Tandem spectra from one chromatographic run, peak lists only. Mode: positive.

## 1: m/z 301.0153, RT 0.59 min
107.0620 (110)
108.0694 (318)
130.0647 (43)
159.0776 (73)
169.0628 (85)
170.0712 (49)
185.0822 (532)
186.0898 (999)
187.0929 (131)
204.0320 (210)
219.0428 (65)
221.0594 (525)
222.0616 (49)
223.0554 (171)

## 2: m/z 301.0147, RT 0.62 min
107.0612 (175)
108.0691 (260)
143.0604 (48)
159.0783 (67)
169.0630 (92)
170.0737 (54)
185.0816 (538)
186.0900 (999)
187.0915 (123)
204.0316 (182)
206.0293 (79)
219.0438 (114)
221.0580 (634)
222.0626 (76)
223.0560 (158)

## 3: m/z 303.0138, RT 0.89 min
107.0605 (162)
108.0687 (282)
114.0922 (43)
159.0751 (62)
159.1130 (69)
169.0641 (57)
184.0804 (49)
185.0818 (561)
186.0898 (999)
187.0925 (277)
204.0321 (198)
206.0279 (137)
219.0439 (69)
220.0503 (43)
221.0582 (328)
222.0605 (117)
223.0559 (275)
224.0565 (56)

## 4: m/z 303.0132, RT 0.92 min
107.0618 (88)
108.0689 (170)
114.0912 (64)
159.0776 (86)
159.1123 (158)
160.0850 (46)
169.0614 (84)
170.0690 (77)
184.0742 (56)
185.0816 (377)
186.0896 (999)
187.0945 (112)
204.0313 (141)
205.0322 (56)
206.0298 (52)
221.0588 (436)
222.0614 (123)
223.0560 (239)

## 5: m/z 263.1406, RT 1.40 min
77.9530 (91)
97.0672 (79)
97.1025 (72)
103.0566 (294)
120.0806 (999)
129.0983 (82)
133.0327 (74)
136.9223 (72)
169.1379 (80)
177.0403 (95)
177.1567 (87)
178.1343 (82)
187.0973 (78)
191.1237 (100)
204.9484 (78)
221.0254 (87)
240.8765 (76)
242.1245 (74)

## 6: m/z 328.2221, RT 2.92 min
129.1044 (111)
136.0789 (192)
142.0761 (112)
147.1178 (122)
159.0810 (114)
169.1331 (134)
173.1269 (180)
175.1133 (194)
185.1627 (260)
202.8709 (131)
208.8878 (157)
213.0723 (116)
215.1372 (999)
215.9762 (121)
251.1587 (164)
253.0745 (114)
261.1316 (114)
310.0886 (112)

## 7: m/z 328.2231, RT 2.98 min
120.0803 (268)
121.0847 (216)
136.0766 (592)
137.0827 (164)
169.1298 (223)
175.1121 (120)
185.1636 (380)
196.0073 (138)
202.8734 (133)
202.9470 (135)
213.1543 (172)
215.1365 (999)
215.1811 (127)
216.1440 (270)
216.8927 (120)
231.1737 (137)
262.1117 (125)
270.1887 (192)

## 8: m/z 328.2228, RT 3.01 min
118.0848 (177)
119.0519 (251)
120.0819 (125)
136.0762 (999)
137.0785 (189)
143.1183 (119)
156.9920 (113)
169.1307 (177)
173.0850 (113)
173.1283 (195)
175.1203 (143)
176.0712 (107)
185.1656 (459)
186.1715 (117)
201.1075 (226)
215.1389 (804)
246.0376 (103)
268.1679 (104)

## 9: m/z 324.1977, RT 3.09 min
110.0716 (117)
114.1040 (96)
118.0680 (92)
119.0510 (197)
120.0824 (263)
129.0998 (115)
134.0711 (90)
136.0768 (999)
137.0790 (241)
140.0847 (247)
158.0921 (118)
175.1178 (547)
179.1041 (110)
208.1452 (91)
209.1358 (117)
235.1410 (169)
255.1452 (192)
272.1729 (255)

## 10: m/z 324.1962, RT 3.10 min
91.0582 (103)
119.0489 (85)
120.0822 (118)
130.0974 (72)
136.0769 (999)
137.0117 (80)
137.0808 (90)
157.1057 (83)
158.0934 (178)
166.0838 (115)
175.1183 (310)
212.1374 (71)
213.1232 (72)
235.1376 (85)
249.1608 (103)
255.1429 (351)
256.1500 (75)
272.1715 (144)

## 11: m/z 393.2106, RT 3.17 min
110.0757 (137)
120.0800 (110)
126.9864 (94)
129.1002 (131)
136.0771 (106)
137.0799 (77)
165.0506 (220)
182.0782 (75)
198.1060 (87)
207.1056 (99)
209.0870 (86)
211.1096 (88)
237.1266 (86)
279.1340 (89)
300.1085 (78)
327.1591 (85)
329.1780 (138)
393.2109 (999)

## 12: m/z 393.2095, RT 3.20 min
120.0812 (200)
136.0769 (185)
141.0023 (85)
143.1189 (112)
165.0441 (138)
175.0894 (147)
183.1192 (137)
189.0655 (88)
193.0604 (87)
198.1094 (89)
276.1441 (88)
277.1288 (140)
278.1243 (89)
279.1269 (153)
311.1636 (200)
327.1638 (210)
329.1761 (216)
393.2080 (999)

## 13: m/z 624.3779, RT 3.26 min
126.0555 (66)
167.1140 (83)
195.1122 (105)
199.1789 (105)
203.1037 (314)
246.9170 (54)
300.1550 (639)
301.1614 (80)
331.9550 (60)
393.9742 (83)
397.2082 (876)
398.2116 (220)
413.9795 (56)
475.9896 (71)
477.9914 (64)
540.0038 (152)
541.0023 (54)
622.0299 (999)

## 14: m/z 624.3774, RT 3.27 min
98.0610 (66)
126.0554 (157)
195.1135 (101)
199.1799 (93)
203.1017 (348)
206.9738 (42)
227.1734 (96)
300.1544 (703)
301.1562 (95)
331.9515 (59)
397.2071 (765)
398.2124 (219)
413.9784 (54)
415.9695 (41)
455.9857 (44)
540.0056 (236)
541.0113 (43)
622.0297 (999)

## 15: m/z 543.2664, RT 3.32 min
110.0721 (235)
111.0778 (74)
150.0641 (66)
182.0837 (92)
199.1452 (69)
215.1467 (74)
237.1311 (116)
279.1346 (999)
280.1400 (192)
318.1888 (72)
324.1266 (69)
325.1309 (85)
336.2024 (213)
394.2463 (74)
439.1571 (209)
440.1580 (67)
510.1937 (219)
538.2251 (90)

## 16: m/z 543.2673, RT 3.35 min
110.0724 (366)
166.0627 (101)
171.1481 (111)
195.0872 (293)
233.1257 (93)
237.1344 (118)
265.1264 (86)
279.1336 (999)
280.1346 (244)
294.1556 (80)
318.1900 (138)
324.1307 (156)
336.2052 (231)
337.2081 (91)
439.1583 (208)
440.1586 (112)
482.2032 (146)
510.1956 (227)

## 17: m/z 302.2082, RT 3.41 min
65.9730 (125)
120.0818 (214)
132.1007 (421)
143.0262 (133)
143.1180 (999)
159.0929 (136)
166.9799 (368)
167.0838 (139)
168.9755 (143)
176.9997 (199)
189.1212 (159)
195.0128 (353)
196.9810 (125)
208.9860 (255)
213.0226 (186)
230.9813 (129)
239.0021 (212)
257.0121 (125)

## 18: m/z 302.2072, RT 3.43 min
120.0792 (242)
121.0661 (255)
129.1035 (140)
132.1014 (553)
143.1173 (999)
148.9687 (179)
151.0396 (157)
166.9791 (407)
170.9745 (143)
177.0007 (624)
178.0051 (254)
178.9779 (220)
184.9912 (146)
189.1205 (221)
195.0106 (352)
196.0134 (146)
201.1230 (135)
239.0015 (398)

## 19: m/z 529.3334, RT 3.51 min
141.0668 (219)
158.0914 (389)
185.1653 (999)
186.0857 (349)
186.1671 (120)
203.1390 (248)
213.1591 (513)
214.1179 (214)
215.1414 (114)
250.1136 (111)
283.1287 (131)
285.1555 (134)
299.1675 (164)
317.1826 (226)
327.2007 (349)
353.2195 (136)
391.0578 (114)
398.2388 (215)

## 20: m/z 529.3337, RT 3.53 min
136.0778 (196)
141.0666 (201)
158.0910 (351)
169.0973 (176)
185.1645 (999)
186.0872 (671)
186.1693 (187)
187.1066 (151)
203.1373 (195)
204.1429 (146)
213.1581 (604)
214.1156 (296)
237.1284 (149)
300.1534 (136)
313.1436 (150)
317.1771 (204)
327.2036 (407)
398.2361 (146)

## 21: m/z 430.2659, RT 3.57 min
101.0725 (121)
129.0674 (454)
132.1043 (291)
143.1165 (272)
158.0915 (177)
169.1337 (243)
173.1294 (125)
187.0783 (162)
187.1428 (146)
189.1216 (424)
190.1256 (190)
196.1427 (999)
197.1280 (456)
214.1556 (525)
215.1392 (302)
216.1407 (227)
224.1413 (226)
225.1239 (167)

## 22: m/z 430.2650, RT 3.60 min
132.0972 (343)
138.0635 (193)
141.0648 (241)
141.1000 (226)
143.1161 (246)
156.0130 (251)
157.1328 (262)
169.1335 (237)
187.1046 (237)
189.1239 (233)
196.1430 (999)
197.1302 (412)
201.1234 (257)
214.1558 (423)
215.1405 (226)
217.1561 (346)
226.1228 (215)
358.9856 (193)

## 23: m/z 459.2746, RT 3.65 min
129.1030 (84)
133.0847 (85)
136.0722 (85)
137.0795 (86)
139.0388 (75)
156.0128 (71)
156.0356 (57)
169.1330 (425)
178.0861 (78)
199.1772 (62)
201.1226 (80)
215.1382 (999)
216.1415 (211)
217.1347 (145)
229.1551 (87)
230.1627 (57)
295.1884 (63)
394.8200 (63)

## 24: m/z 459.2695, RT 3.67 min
110.0726 (115)
120.0822 (137)
136.0758 (102)
139.0366 (187)
141.1029 (129)
169.1326 (200)
171.1117 (113)
183.1137 (144)
201.1263 (113)
209.1011 (94)
215.1378 (999)
216.1395 (187)
217.1343 (219)
229.1102 (107)
233.1427 (120)
247.1241 (142)
376.9979 (112)
397.2635 (97)

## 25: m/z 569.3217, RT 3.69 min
92.0503 (47)
108.0457 (132)
142.0593 (55)
156.0118 (999)
157.0132 (88)
158.0095 (43)
167.0438 (45)
184.0724 (99)
201.0969 (53)
212.0653 (71)
212.1009 (58)
229.0921 (224)
255.1482 (93)
272.1663 (86)
285.0199 (740)
286.0215 (97)
287.0176 (182)
328.1648 (84)

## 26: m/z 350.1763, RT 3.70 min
103.0568 (207)
110.0724 (999)
115.0887 (151)
120.0807 (454)
136.0854 (160)
141.0687 (136)
190.0600 (222)
207.0894 (254)
217.1343 (223)
225.0969 (314)
235.0814 (250)
235.1167 (232)
236.0646 (339)
245.1170 (128)
253.0949 (459)
263.1087 (155)
306.1203 (222)
324.1295 (522)

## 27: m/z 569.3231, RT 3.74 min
108.0458 (148)
136.0787 (144)
152.1042 (66)
156.0116 (999)
157.0152 (95)
158.0078 (96)
184.0678 (107)
185.1612 (63)
201.1015 (68)
216.0946 (60)
229.0932 (164)
229.1539 (62)
230.1402 (75)
272.1754 (62)
285.0205 (696)
286.0233 (87)
287.0171 (164)
329.1409 (73)

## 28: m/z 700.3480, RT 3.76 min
132.1046 (107)
201.1219 (370)
217.1341 (97)
227.1016 (188)
229.1137 (131)
229.1552 (999)
230.0757 (100)
244.0905 (210)
244.1282 (185)
245.1295 (95)
341.1423 (117)
341.1959 (103)
343.1605 (145)
344.1623 (96)
359.1158 (151)
417.2200 (96)
445.2015 (106)
472.1973 (262)

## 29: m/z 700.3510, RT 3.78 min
115.0485 (194)
201.1235 (211)
229.1181 (237)
229.1538 (999)
230.1570 (200)
244.0892 (172)
244.1265 (86)
286.1456 (142)
340.1620 (158)
343.1588 (135)
357.1581 (92)
359.1144 (103)
397.0473 (88)
399.0580 (102)
444.2056 (174)
472.1969 (178)
472.2478 (92)
473.2022 (158)

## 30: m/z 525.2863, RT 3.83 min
120.0815 (62)
136.0798 (58)
156.0121 (39)
185.1648 (39)
195.1291 (45)
200.1403 (68)
207.0797 (52)
212.0694 (41)
228.1350 (53)
276.1326 (58)
279.1317 (101)
309.0322 (45)
312.0376 (41)
318.6702 (37)
319.9237 (37)
349.0995 (40)
508.1255 (40)
525.2870 (999)

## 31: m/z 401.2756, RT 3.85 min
120.0835 (242)
122.9886 (137)
123.0476 (228)
129.1026 (146)
143.1174 (999)
144.1337 (151)
146.0612 (132)
156.1164 (132)
157.0959 (160)
159.0947 (194)
171.1135 (427)
183.1453 (132)
185.1671 (165)
229.1542 (892)
230.1581 (176)
231.1700 (270)
284.8981 (133)
287.1875 (222)

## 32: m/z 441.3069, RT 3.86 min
102.0549 (263)
120.0829 (189)
129.1022 (184)
136.0752 (488)
169.1335 (227)
185.0880 (274)
187.1390 (340)
188.0690 (480)
189.0705 (263)
196.1430 (180)
199.1813 (263)
201.1304 (310)
215.1377 (999)
216.1441 (235)
229.1543 (360)
267.1140 (187)
345.0629 (180)
421.1884 (182)

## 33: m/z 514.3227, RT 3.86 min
157.1263 (90)
173.0901 (73)
185.1639 (90)
187.1072 (999)
187.1416 (95)
188.1116 (202)
197.1285 (123)
201.1250 (124)
210.0854 (91)
213.1591 (196)
214.1605 (98)
217.1189 (100)
229.1526 (75)
306.9827 (70)
312.1078 (66)
352.0433 (80)
358.6832 (72)
504.9760 (67)

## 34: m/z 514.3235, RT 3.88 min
136.0768 (134)
182.0791 (128)
183.1488 (141)
187.1076 (999)
187.1405 (310)
188.1122 (174)
188.1402 (129)
191.0866 (125)
197.1311 (246)
213.1560 (164)
215.1405 (201)
223.1073 (126)
240.1707 (124)
257.1381 (140)
292.1082 (117)
357.2046 (128)
401.1895 (109)
410.0206 (108)

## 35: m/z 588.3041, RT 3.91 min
166.0844 (296)
167.0848 (187)
169.1335 (999)
181.1008 (234)
188.1076 (166)
197.1311 (532)
198.1318 (176)
209.0929 (446)
229.1535 (233)
245.1206 (153)
263.1401 (816)
264.1404 (351)
307.0003 (250)
326.1737 (315)
328.1810 (183)
331.2289 (178)
374.1746 (164)
570.2642 (174)

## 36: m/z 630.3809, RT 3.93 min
171.1142 (829)
173.1305 (370)
174.0890 (239)
199.1785 (239)
201.1244 (298)
202.0818 (262)
227.1741 (246)
228.1347 (352)
229.1384 (259)
279.1449 (257)
287.1715 (545)
296.1959 (217)
297.1544 (999)
315.1652 (782)
400.2551 (360)
410.2396 (463)
428.2515 (761)
630.3780 (461)

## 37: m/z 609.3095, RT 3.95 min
120.0839 (248)
129.1034 (280)
151.0764 (140)
169.1317 (182)
188.1185 (142)
197.1280 (152)
201.1306 (168)
213.1227 (244)
226.1228 (152)
228.1319 (144)
283.1330 (146)
296.1984 (232)
297.2160 (186)
396.1849 (140)
407.1801 (174)
496.2239 (148)
542.0139 (144)
609.3090 (999)

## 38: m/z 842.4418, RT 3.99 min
155.0809 (139)
183.1473 (307)
217.1340 (185)
230.1115 (999)
231.1193 (208)
245.1266 (162)
256.1243 (197)
341.2120 (171)
342.2102 (144)
369.2097 (148)
403.1991 (448)
585.3411 (315)
586.3409 (272)
595.3245 (174)
613.3354 (688)
614.3336 (288)
825.4216 (135)
842.4400 (903)

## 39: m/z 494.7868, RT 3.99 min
129.1017 (459)
136.0781 (335)
143.1174 (155)
167.1173 (133)
171.1136 (365)
173.0928 (132)
173.1283 (999)
174.1274 (124)
195.1130 (216)
197.1343 (137)
201.1225 (233)
215.1395 (202)
229.1533 (543)
244.1295 (171)
313.1861 (120)
359.1776 (157)
458.2613 (181)
468.2477 (125)

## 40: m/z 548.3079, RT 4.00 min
119.0501 (49)
120.0830 (67)
136.0763 (653)
137.0802 (107)
143.1201 (138)
169.1316 (49)
171.1156 (121)
215.1385 (999)
216.1389 (138)
217.1389 (60)
233.1310 (75)
261.1274 (62)
279.0305 (49)
373.7345 (50)
378.2017 (101)
388.0331 (56)
420.0511 (51)
536.7705 (60)

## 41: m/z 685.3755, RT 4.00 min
167.0916 (134)
185.0938 (190)
213.0907 (503)
215.1401 (151)
217.0815 (162)
229.1219 (228)
229.1504 (136)
248.1252 (137)
312.1886 (123)
314.1301 (160)
342.1255 (307)
343.1302 (291)
356.2180 (142)
360.1517 (136)
405.0648 (192)
457.2531 (145)
459.2084 (999)
506.1264 (143)

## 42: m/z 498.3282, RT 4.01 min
110.0710 (54)
129.1037 (61)
143.1174 (309)
166.0860 (54)
171.1099 (238)
173.1301 (61)
183.1448 (60)
185.1283 (55)
197.1293 (91)
201.1252 (61)
215.1364 (218)
217.1449 (90)
229.1543 (999)
230.1602 (103)
240.1267 (56)
285.2003 (63)
328.2171 (67)
329.2289 (46)

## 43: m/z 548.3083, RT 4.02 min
121.0900 (55)
131.1754 (62)
136.0766 (742)
137.0792 (106)
143.1184 (178)
171.1124 (135)
178.1293 (62)
180.0257 (66)
187.1057 (84)
215.1387 (999)
216.1415 (200)
217.1501 (95)
226.1168 (67)
261.1138 (85)
263.1057 (80)
341.2521 (65)
378.2012 (150)
517.1223 (70)

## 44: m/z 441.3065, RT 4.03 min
120.0793 (91)
123.0445 (240)
139.0401 (325)
155.1865 (69)
183.1464 (125)
185.1625 (126)
187.1402 (140)
199.1801 (320)
202.0794 (69)
211.1442 (91)
213.1582 (76)
215.1387 (999)
217.1541 (120)
227.1721 (130)
229.1534 (575)
230.1576 (127)
252.0635 (88)
337.1299 (124)

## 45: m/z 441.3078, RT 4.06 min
123.0447 (540)
129.1087 (234)
135.0509 (183)
139.0377 (555)
153.0191 (208)
183.1498 (197)
185.1637 (216)
199.1811 (423)
200.9584 (201)
213.1603 (189)
215.1396 (999)
216.1342 (201)
226.1225 (224)
229.1530 (738)
230.1583 (351)
240.1304 (226)
274.7402 (216)
353.1852 (204)

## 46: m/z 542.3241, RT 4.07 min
129.1012 (872)
130.0535 (258)
136.0764 (785)
169.0930 (248)
185.1645 (899)
186.1216 (579)
197.1270 (269)
199.1082 (999)
201.1192 (309)
211.1070 (258)
215.1383 (456)
227.1026 (826)
233.0935 (283)
283.1389 (307)
300.1670 (269)
340.1783 (243)
396.2189 (342)
436.2456 (377)

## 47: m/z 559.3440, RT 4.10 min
173.1295 (364)
186.0873 (202)
187.1064 (202)
211.1479 (202)
215.1391 (351)
228.1320 (275)
230.1502 (208)
243.1668 (206)
263.1342 (184)
269.1603 (351)
287.1718 (492)
287.2072 (219)
297.1534 (999)
302.1555 (196)
315.1617 (624)
382.2547 (215)
410.2401 (239)
428.2501 (226)

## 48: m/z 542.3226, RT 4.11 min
129.1033 (155)
136.0755 (117)
155.0820 (131)
173.0923 (221)
186.1230 (118)
187.1071 (230)
200.1413 (114)
201.0834 (268)
201.1240 (119)
211.1425 (124)
213.1569 (127)
215.1358 (114)
227.1016 (179)
228.1327 (236)
229.1540 (999)
230.1568 (185)
413.2419 (113)
436.2406 (130)

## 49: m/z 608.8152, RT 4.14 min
102.0510 (126)
120.0798 (133)
136.0734 (183)
187.1410 (155)
213.1245 (187)
217.0923 (133)
245.1121 (999)
246.1114 (168)
249.1616 (125)
266.1438 (180)
279.1155 (117)
280.1363 (174)
330.1573 (180)
338.0395 (125)
363.1396 (128)
388.1652 (125)
469.2045 (128)
592.3758 (138)

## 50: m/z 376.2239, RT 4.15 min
104.0567 (83)
119.0718 (108)
120.0820 (999)
125.0584 (81)
143.1159 (210)
159.0918 (135)
172.1164 (109)
183.1499 (130)
188.0680 (213)
189.0722 (87)
217.1353 (104)
219.1538 (81)
220.0603 (82)
220.1536 (139)
229.1557 (168)
245.1821 (84)
263.1374 (181)
279.1697 (100)

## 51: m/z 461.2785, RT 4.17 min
104.0555 (147)
120.0817 (132)
129.1036 (151)
136.0750 (244)
158.1003 (506)
173.1283 (325)
185.1648 (248)
187.1391 (111)
203.1221 (999)
204.1216 (212)
209.0984 (113)
215.1341 (133)
216.1734 (156)
231.1164 (414)
231.1663 (552)
232.1198 (117)
267.1238 (127)
446.3260 (149)

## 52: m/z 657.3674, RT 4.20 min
136.0758 (39)
185.0529 (49)
201.1220 (37)
203.1086 (36)
256.1540 (39)
279.1320 (152)
280.1327 (46)
309.1824 (35)
311.1323 (34)
391.9781 (40)
410.4069 (37)
464.2974 (35)
472.2377 (63)
474.7334 (34)
595.9611 (33)
600.7163 (36)
608.7377 (36)
657.3661 (999)

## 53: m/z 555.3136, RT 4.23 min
129.0689 (100)
130.0644 (110)
159.1143 (121)
185.1681 (121)
212.1338 (104)
213.1344 (128)
214.1257 (121)
215.1334 (136)
229.1194 (115)
229.1544 (999)
230.1595 (117)
235.1144 (127)
242.1477 (208)
243.1659 (180)
251.0985 (106)
258.1406 (116)
318.0245 (109)
511.2418 (106)

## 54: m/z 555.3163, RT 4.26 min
129.1054 (95)
155.0891 (132)
183.1471 (110)
186.1281 (138)
199.1745 (113)
200.1337 (123)
213.1622 (102)
215.1430 (227)
223.1063 (103)
228.1322 (181)
229.1547 (999)
230.1590 (159)
284.1242 (162)
299.1404 (133)
328.2271 (84)
330.2012 (105)
334.1474 (88)
368.1768 (83)

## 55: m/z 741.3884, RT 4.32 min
104.0548 (104)
158.9633 (99)
168.0697 (89)
283.1366 (87)
326.1588 (109)
340.7166 (87)
370.0972 (113)
396.1576 (94)
412.6982 (101)
443.6654 (89)
467.0565 (99)
508.7809 (91)
606.5901 (118)
630.0800 (89)
635.2426 (96)
653.7693 (93)
675.3571 (97)
741.3915 (999)

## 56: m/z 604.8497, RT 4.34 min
94.9445 (111)
143.1168 (100)
155.1496 (96)
182.0559 (99)
189.0987 (95)
202.0774 (147)
216.1417 (168)
229.1557 (999)
230.1603 (305)
238.1532 (96)
243.1355 (113)
251.1211 (118)
278.1119 (103)
343.1672 (118)
380.0444 (100)
399.2655 (106)
430.1953 (146)
577.2639 (96)

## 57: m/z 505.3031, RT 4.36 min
72.9875 (70)
120.0824 (134)
132.0965 (63)
136.0771 (396)
172.0694 (63)
183.1469 (105)
185.1657 (75)
217.1323 (65)
229.1547 (999)
230.1614 (134)
242.1527 (63)
249.1601 (117)
261.0450 (64)
313.1345 (79)
340.2287 (69)
351.1754 (66)
362.0648 (65)
395.6908 (68)

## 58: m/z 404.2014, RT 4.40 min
110.0680 (266)
130.0873 (371)
140.0649 (230)
142.0700 (250)
184.0055 (253)
185.1110 (283)
229.1580 (250)
233.0622 (243)
233.1168 (246)
257.1479 (246)
268.9857 (266)
301.1617 (233)
302.1629 (266)
349.1928 (250)
375.2043 (253)
401.6838 (243)
402.1950 (371)
404.2023 (999)

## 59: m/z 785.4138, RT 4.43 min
101.0495 (126)
179.1307 (130)
187.1083 (136)
204.0816 (137)
271.0923 (126)
352.1145 (124)
379.6721 (126)
382.0927 (130)
424.1801 (126)
425.6675 (145)
456.2465 (143)
459.2120 (137)
473.1370 (137)
483.0639 (141)
541.6946 (126)
595.0544 (134)
688.3480 (134)
785.4112 (999)

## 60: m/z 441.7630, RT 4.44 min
109.1022 (200)
112.0848 (294)
121.0844 (231)
136.0758 (283)
137.0779 (218)
169.1324 (320)
172.1138 (240)
173.1274 (251)
197.1291 (367)
206.1301 (238)
229.1526 (999)
239.1454 (234)
240.1541 (372)
339.1795 (292)
353.2287 (203)
368.1904 (205)
382.2531 (392)
410.2536 (345)

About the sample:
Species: Homo sapiens
Acquired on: maXis
Study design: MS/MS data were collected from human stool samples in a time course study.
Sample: material: stool; method: maXis instrument, MS/MS
Dataset: Human Stool Study from Human Stool
